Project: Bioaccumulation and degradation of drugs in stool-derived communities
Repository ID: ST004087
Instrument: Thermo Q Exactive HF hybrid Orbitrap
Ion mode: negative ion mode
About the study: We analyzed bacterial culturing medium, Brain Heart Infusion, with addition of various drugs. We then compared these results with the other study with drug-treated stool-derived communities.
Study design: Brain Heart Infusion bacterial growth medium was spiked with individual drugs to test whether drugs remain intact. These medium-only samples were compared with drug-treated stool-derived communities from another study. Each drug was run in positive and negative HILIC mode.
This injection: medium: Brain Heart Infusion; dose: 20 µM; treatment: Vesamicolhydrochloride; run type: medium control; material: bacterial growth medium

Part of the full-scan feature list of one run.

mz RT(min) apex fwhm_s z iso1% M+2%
290.104 2.25 4.2e5 2 - - -
279.099 2.25 4.1e5 3 - - -
183.082 2.25 3.3e5 5 - - -
265.083 2.25 2.0e5 3 - - -
217.083 2.25 1.9e5 3 - - -
156.847 2.25 1.9e5 2 - - -
479.265 2.25 1.8e5 5 - - -
231.044 2.25 1.8e5 4 - - -
89.969 2.25 1.7e5 2 - - -
226.049 2.25 1.7e5 2 - - -
315.075 2.25 1.6e5 3 - - -
301.060 2.25 1.5e5 2 - - -
409.166 2.25 1.5e5 2 - - -
315.057 2.26 1.1e6 3 - - -
200.067 2.26 8.9e5 3 - - -
328.094 2.26 8.5e5 3 - - -
221.024 2.26 8.0e5 2 - - -
362.186 2.26 6.5e5 2 - - -
488.262 2.26 5.4e5 4 - - -
370.154 2.26 5.3e5 5 1 33 -
170.057 2.26 5.2e5 3 - - -
334.178 2.26 5.0e5 3 - - -
423.181 2.26 4.9e5 2 - - -
152.002 2.26 4.3e5 2 - - -
373.177 2.26 3.7e5 2 - - -
425.193 2.26 3.6e5 2 - - -
159.029 2.26 3.0e5 3 - - -
212.056 2.26 2.7e5 5 - - -
246.044 2.26 1.5e5 5 - - -
134.943 2.26 1.3e5 4 - - -
172.061 2.26 1.3e5 7 - - -
182.031 2.27 1.5e6 3 - - -
369.178 2.27 1.4e6 2 1 18 -
252.057 2.27 1.4e6 2 - - -
207.836 2.27 1.4e6 1 - - -
245.114 2.27 1.3e6 2 1 13 -
205.839 2.27 1.2e6 1 - - -
259.816 2.27 1.2e6 1 - - -
217.030 2.27 9.8e5 5 - - -
247.049 2.27 8.7e5 2 - - -
